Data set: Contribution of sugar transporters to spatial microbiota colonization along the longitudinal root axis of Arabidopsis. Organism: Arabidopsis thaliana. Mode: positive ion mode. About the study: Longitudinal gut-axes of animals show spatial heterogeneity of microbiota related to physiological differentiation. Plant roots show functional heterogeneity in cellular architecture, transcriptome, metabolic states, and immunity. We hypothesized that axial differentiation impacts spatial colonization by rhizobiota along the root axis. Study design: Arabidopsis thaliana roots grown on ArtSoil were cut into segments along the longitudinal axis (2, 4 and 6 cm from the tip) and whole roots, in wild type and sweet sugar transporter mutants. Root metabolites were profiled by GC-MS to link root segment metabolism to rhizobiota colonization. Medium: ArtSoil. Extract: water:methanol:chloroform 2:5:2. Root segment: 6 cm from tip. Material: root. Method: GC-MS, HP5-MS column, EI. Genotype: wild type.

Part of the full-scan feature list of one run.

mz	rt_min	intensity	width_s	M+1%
102.038	5.75	1.2e5	1	8
175.104	5.75	5.2e4	1	13
130.070	5.75	4.8e4	2	-
152.054	5.83	2.0e5	1	12
166.070	5.83	3.6e4	1	-
207.035	5.85	2.6e5	1	19
295.106	5.85	6.3e4	1	29
208.036	6.05	1.3e5	1	-
209.031	6.05	8.4e4	1	-
207.036	6.06	5.9e5	1	-
295.107	6.06	1.5e5	1	29
191.004	6.06	3.6e4	1	-
225.045	6.06	2.8e4	1	20
73.048	6.06	3.0e5	2	9
77.023	6.07	1.7e5	2	-
130.070	6.07	1.1e5	1	-
134.045	6.07	1.1e5	1	10
199.066	6.07	7.6e4	1	11
184.042	6.07	6.6e4	1	10
107.019	6.07	6.1e4	2	5
110.023	6.07	3.2e4	1	5
147.068	6.11	6.6e5	2	16
73.048	6.11	6.4e5	2	8
117.075	6.11	3.1e5	1	10
191.094	6.11	1.2e5	1	-
190.086	6.11	1.1e5	1	-
149.057	6.11	8.8e4	1	-
66.022	6.11	4.6e4	1	-
133.041	6.11	3.2e4	1	-
131.037	6.11	3.1e4	2	15
219.089	6.11	2.9e4	1	16
131.090	6.13	1.3e5	1	11
184.042	6.13	4.9e4	1	11
110.023	6.13	4.2e4	1	5
200.073	6.13	3.8e4	1	12
173.101	6.20	3.3e4	1	15
72.082	6.39	4.3e4	1	-
154.034	6.46	3.3e4	1	13
244.046	6.56	2.5e4	1	16
116.091	6.57	6.2e4	2	11
281.055	6.80	4.7e4	1	29
149.057	7.01	4.0e5	1	-
75.030	7.01	3.0e5	2	-
100.023	7.01	2.3e5	1	9
190.075	7.01	2.0e5	1	16
160.027	7.01	1.9e5	1	14
146.082	7.01	1.8e5	1	-
134.052	7.01	1.3e5	1	-
71.991	7.01	1.0e5	1	-
132.034	7.01	8.4e4	1	-
103.046	7.01	7.4e4	1	-
135.047	7.01	7.2e4	1	-
69.976	7.01	6.2e4	1	7
150.055	7.01	5.1e4	1	-
119.036	7.01	4.7e4	1	14
117.020	7.01	3.7e4	1	-
115.005	7.01	3.2e4	1	-
151.047	7.01	2.7e4	1	13
147.069	7.02	2.7e6	1	17
73.049	7.02	1.8e6	1	-
133.052	7.02	8.2e5	1	-
220.085	7.02	4.8e5	1	17
235.109	7.02	4.2e5	1	19
205.098	7.02	2.3e5	1	17
131.037	7.02	2.0e5	1	-
86.043	7.02	1.8e5	1	9
74.049	7.02	1.8e5	1	-
89.043	7.02	1.5e5	1	9
72.039	7.02	1.1e5	1	-
162.091	7.02	1.0e5	1	-
174.043	7.02	6.0e4	1	-
86.006	7.02	4.4e4	1	-
163.071	7.02	3.8e4	1	-
61.016	7.02	2.7e4	1	-
355.075	7.03	3.6e5	1	35
267.003	7.03	3.1e5	1	-
268.003	7.03	7.7e4	1	-
268.999	7.03	5.8e4	1	-
180.086	7.35	8.6e4	1	15
165.062	7.35	3.5e4	1	16
281.054	7.40	2.3e5	1	26
147.067	7.40	1.6e5	2	15
73.048	7.40	9.2e4	2	-
369.125	7.40	7.8e4	1	37
265.022	7.40	2.6e4	1	28
241.050	7.44	2.9e5	1	16
163.062	7.44	5.1e4	1	15
133.049	7.44	2.6e4	2	-
73.048	7.55	1.3e6	1	-
132.086	7.55	1.0e6	1	10
89.043	7.55	1.7e5	1	9
74.049	7.55	1.2e5	1	-
103.058	7.55	3.1e4	1	-
191.118	7.55	2.6e4	1	20
228.070	7.81	1.2e6	1	13
73.048	7.81	1.0e6	1	8
110.023	7.81	5.1e5	1	4
184.043	7.81	5.0e5	1	10
134.045	7.81	4.4e5	1	9
77.023	7.81	4.1e5	1	9
75.029	7.81	1.8e5	2	-
68.996	7.81	1.6e5	1	-
136.025	7.81	9.4e4	1	5
285.091	7.81	7.6e4	1	16
118.050	7.81	3.7e4	1	11
63.007	7.81	2.8e4	1	-
130.070	7.81	2.7e4	2	-
72.040	7.81	2.4e4	1	-
281.054	7.84	3.4e4	1	29
147.067	8.04	3.1e5	2	15
281.054	8.04	2.5e5	1	26
73.048	8.04	1.1e5	2	-
369.125	8.04	7.5e4	1	36
189.089	8.04	6.9e4	1	17
149.058	8.04	3.6e4	2	-
265.022	8.04	2.5e4	1	28
174.115	8.07	4.2e4	1	19
180.086	8.15	3.2e4	2	14
106.066	8.15	2.6e4	2	9
73.048	8.15	8.5e4	2	9
179.055	8.19	6.2e4	1	15
135.064	8.19	4.3e4	1	14
105.035	8.20	3.6e4	1	7
77.035	8.20	3.3e4	1	-
175.150	8.29	3.2e4	2	13
116.054	8.32	5.2e4	1	-
132.085	8.32	3.3e4	1	12
84.082	8.39	2.6e4	1	6
174.115	8.44	1.1e5	2	18
73.049	8.53	4.0e6	1	9
147.068	8.53	1.7e6	1	17
205.110	8.53	6.0e5	1	21
117.038	8.53	4.2e5	1	9
133.048	8.53	3.7e5	1	-
149.056	8.53	2.8e5	1	-
75.036	8.53	2.5e5	1	-
218.118	8.53	2.4e5	1	21
191.092	8.53	1.6e5	1	16
103.059	8.53	1.5e5	1	9
204.101	8.53	1.2e5	1	-
203.094	8.53	1.1e5	1	-
89.043	8.53	9.4e4	1	9
129.074	8.53	8.1e4	1	-
134.016	8.53	7.0e4	1	-
217.110	8.53	5.5e4	1	-
134.046	8.53	5.4e4	1	-
313.091	8.53	4.1e4	1	-
101.043	8.53	3.8e4	1	11
150.054	8.53	3.6e4	1	-
163.064	8.53	3.5e4	1	-
213.002	8.53	3.4e4	1	12
177.076	8.53	3.1e4	1	-
162.973	8.53	2.8e4	2	21
293.145	8.53	2.5e4	1	27
105.017	8.53	2.4e4	1	-
300.078	8.53	3.8e6	1	-
314.100	8.53	2.7e6	1	27
301.075	8.53	2.1e6	1	19
283.045	8.53	1.0e6	1	25
207.037	8.53	6.5e5	1	-
225.056	8.53	5.9e5	1	17
191.005	8.53	5.1e5	1	-
133.017	8.53	4.9e5	1	-
211.005	8.53	4.3e5	1	-
192.994	8.53	4.3e5	1	-
151.036	8.53	2.6e5	1	9
131.037	8.53	2.3e5	1	-
134.999	8.53	1.8e5	1	-
227.041	8.53	1.4e5	1	-
115.005	8.53	1.3e5	1	15
208.037	8.53	1.3e5	1	-
189.026	8.53	1.3e5	1	21
209.029	8.53	1.3e5	1	-
298.068	8.53	1.0e5	1	-
192.005	8.53	1.0e5	1	-
180.959	8.53	1.0e5	1	-
269.028	8.53	9.9e4	1	22
221.088	8.53	9.4e4	1	24
267.012	8.53	8.4e4	1	24
194.999	8.53	8.0e4	1	-
193.993	8.53	7.7e4	1	-
119.000	8.53	7.1e4	1	-
136.979	8.53	6.3e4	1	-
212.005	8.53	6.2e4	1	-
120.987	8.53	5.4e4	1	-
255.011	8.53	5.2e4	1	20
102.969	8.53	5.2e4	1	-
252.996	8.53	4.9e4	1	22
77.017	8.53	4.6e4	1	-
61.013	8.53	4.5e4	1	-
176.998	8.53	4.3e4	1	-
164.972	8.53	4.2e4	1	19
178.980	8.53	4.0e4	1	-
103.001	8.53	3.8e4	1	-
72.040	8.53	3.7e4	1	-
182.970	8.53	3.5e4	1	13
132.037	8.53	3.3e4	1	-
162.973	8.53	3.0e4	2	-
104.983	8.53	2.7e4	1	-
180.050	8.70	2.9e4	2	16
174.115	8.90	9.1e4	1	18
147.067	8.91	1.9e5	2	15
149.057	8.91	2.4e4	2	-
341.023	8.97	7.3e5	1	35
429.095	8.97	3.9e5	1	42
73.048	8.97	3.3e5	2	8
324.991	8.97	2.0e5	1	31
140.033	9.01	1.2e5	1	5
151.062	9.01	7.2e4	1	10
82.066	9.01	4.9e4	1	6
77.023	9.01	4.5e4	2	-
134.045	9.01	2.6e4	1	11
200.073	9.01	5.5e4	1	13
281.131	9.01	2.7e4	1	18
245.068	9.25	3.1e4	1	21
73.048	9.38	5.4e4	2	-
117.038	9.38	4.2e4	1	11
215.148	9.38	3.7e4	1	16
97.102	9.38	9.5e4	1	8
127.113	9.38	8.5e4	1	13
145.124	9.38	6.1e4	1	10
69.070	9.38	5.0e4	1	10
115.113	9.38	4.9e4	1	8
204.126	9.48	3.7e5	1	18
73.048	9.48	2.4e5	1	8
218.105	9.48	1.9e5	1	20
147.067	9.48	1.0e5	2	16
188.094	9.48	5.7e4	1	-
100.059	9.48	4.2e4	1	13
116.054	9.48	3.6e4	2	-
278.145	9.48	2.9e4	1	28
73.048	9.69	5.4e4	2	10
73.048	9.78	2.1e5	2	9
219.115	9.78	1.2e5	1	21
218.137	9.78	9.4e4	1	-
291.153	9.78	5.5e4	1	-
117.074	9.78	4.4e4	2	12
101.066	9.78	4.2e4	1	12
292.158	9.78	3.7e4	1	-
73.048	9.87	9.8e4	2	9
191.093	9.87	4.0e4	2	16
221.087	9.87	8.1e4	2	21
281.054	9.87	2.9e4	2	26
73.048	10.09	1.0e5	2	-
160.081	10.09	5.4e4	2	12
130.034	10.09	3.0e4	2	-
243.089	10.33	3.4e4	2	19
155.100	10.65	2.5e4	1	13
281.052	10.77	5.4e5	2	27
326.967	10.77	2.6e5	2	29
415.037	10.77	1.8e5	2	39
503.108	10.77	1.6e5	2	49
341.018	10.77	1.1e5	2	32
399.006	10.77	7.7e4	2	37
221.084	10.77	4.8e4	3	22
382.974	10.77	3.2e4	2	-
324.986	10.77	2.8e4	2	32
73.047	10.80	8.0e5	2	8
147.066	10.80	6.3e5	2	15
233.103	10.80	1.9e5	2	19
245.066	10.80	1.3e5	2	20
189.113	10.80	1.2e5	2	-
149.054	10.80	9.5e4	2	-
307.123	10.80	8.5e4	2	27
191.093	10.80	7.7e4	2	-
133.014	10.80	7.3e4	2	-
175.061	10.80	6.3e4	2	17
335.116	10.80	6.0e4	2	30
265.113	10.80	5.9e4	2	24
133.045	10.80	5.4e4	2	-
101.042	10.80	5.1e4	2	11
263.131	10.80	5.0e4	2	25
190.094	10.80	4.9e4	2	-
217.073	10.80	4.2e4	2	21
131.034	10.80	3.3e4	2	15
319.084	10.80	2.5e4	2	26
84.045	10.82	3.1e4	2	-
174.114	10.89	7.3e4	2	18
73.047	10.90	6.9e4	3	-
159.084	10.98	3.8e4	2	14
83.086	10.98	2.6e4	2	9
97.101	10.98	2.4e4	2	9
155.107	10.98	2.8e4	2	11
217.073	11.10	4.7e4	1	-
232.121	11.12	4.0e5	1	20
100.058	11.12	6.9e4	2	10
218.104	11.12	6.8e4	1	19
188.130	11.12	3.6e4	2	21
202.073	11.12	3.3e4	1	19
149.055	11.13	3.5e4	2	-
73.048	11.13	6.9e5	2	8
147.067	11.13	2.6e5	2	15
156.086	11.14	1.2e6	2	13
258.100	11.14	1.5e5	2	21
230.105	11.14	1.3e5	2	19
140.054	11.14	2.4e4	3	18
84.045	11.16	1.6e5	2	5
174.097	11.16	9.0e4	1	13
174.114	11.20	5.0e5	2	18
304.159	11.20	1.9e5	2	29
147.066	11.20	1.8e5	2	15
216.088	11.20	3.8e4	2	19
100.058	11.20	2.5e4	2	-
246.134	11.20	2.4e4	2	-
86.043	11.20	5.1e4	2	10
314.117	11.27	6.2e4	2	28
263.182	11.33	3.6e4	2	24
221.083	11.50	4.0e4	2	19
148.112	11.67	2.5e5	2	11
174.094	11.67	1.2e5	2	14
133.088	11.67	2.6e4	2	14
116.053	11.81	2.6e4	2	-
73.047	11.81	1.1e5	3	-
159.094	11.81	5.2e4	2	13
73.047	12.05	2.0e5	2	10
84.044	12.05	7.8e4	2	8
156.084	12.05	7.8e4	1	17
230.102	12.05	6.7e4	1	20
348.147	12.05	3.5e4	1	28
246.134	12.06	4.3e5	1	21
128.089	12.06	1.1e5	1	-
96.081	12.14	5.5e4	2	-
61.011	12.14	3.3e4	2	-
174.113	12.22	3.5e4	2	18
355.070	12.38	4.7e5	2	35
73.047	12.38	2.4e5	2	8
400.984	12.38	1.2e5	2	37
221.084	12.38	1.2e5	2	22
281.051	12.38	1.0e5	2	28
266.999	12.38	4.4e4	2	25
415.035	12.38	3.8e4	2	39
326.966	12.38	3.5e4	2	-
245.102	12.38	2.5e4	2	22
231.133	12.54	2.6e4	1	-
73.047	12.54	1.1e5	2	-
156.085	12.74	5.7e4	3	-
173.111	12.74	4.5e4	3	14
73.047	12.91	3.4e5	1	8
217.108	12.91	2.6e5	1	19
204.100	12.91	2.3e5	1	18
333.173	12.91	7.7e4	1	31
189.076	12.91	7.0e4	1	18
191.091	12.91	4.2e4	1	18
129.071	12.91	2.4e4	1	-
171.055	13.13	2.1e5	2	11
77.038	13.13	8.5e4	2	-
154.052	13.13	5.2e4	2	-
118.065	13.13	4.9e4	2	-
153.045	13.13	2.8e4	2	-
186.079	13.13	6.1e5	2	12
155.061	13.13	5.8e5	2	15
128.050	13.13	4.8e5	2	-
146.060	13.13	2.0e5	2	-
101.039	13.13	2.0e5	2	-
129.062	13.13	9.9e4	2	-
127.041	13.13	7.8e4	2	-
102.040	13.13	7.4e4	2	-
89.039	13.13	5.8e4	2	-
103.056	13.13	5.6e4	2	-
130.056	13.13	5.3e4	2	-
116.050	13.13	4.6e4	2	-
76.029	13.13	4.2e4	2	-
91.054	13.13	4.1e4	2	12
117.048	13.13	3.9e4	2	-
100.029	13.13	3.3e4	2	-
74.015	13.13	3.1e4	2	-
149.054	13.13	3.0e4	2	-
74.046	13.13	2.9e4	2	-
63.023	13.13	2.4e4	2	-
73.047	13.13	3.0e5	2	-
217.107	13.13	3.0e5	2	24
147.065	13.13	2.6e5	2	14
319.157	13.13	1.1e5	2	31
205.106	13.13	7.3e4	2	-
307.156	13.13	4.9e4	2	28
189.076	13.13	4.7e4	2	21
204.099	13.13	4.1e4	2	-
332.164	13.13	2.9e4	2	-
217.072	13.29	2.5e4	2	18
171.076	13.38	4.5e4	2	19
243.097	13.38	3.4e4	2	22
292.132	13.39	4.5e4	2	30
217.098	13.39	4.5e4	2	23
333.134	13.39	3.7e4	2	34
299.069	13.41	3.3e4	2	25
357.111	13.41	3.1e4	1	28
156.083	13.43	7.2e4	2	15
169.067	13.45	4.6e4	1	17
203.092	13.45	4.4e4	1	-
217.075	13.45	2.3e6	1	20
73.047	13.45	1.1e6	1	8
147.066	13.45	5.7e5	1	15
450.210	13.45	3.3e5	1	39
232.094	13.45	1.8e5	1	28
305.142	13.45	1.6e5	1	28
191.092	13.45	1.1e5	1	18
149.052	13.45	9.8e4	1	-
257.102	13.45	9.4e4	1	23
133.014	13.45	6.6e4	1	-
133.045	13.45	4.5e4	1	-
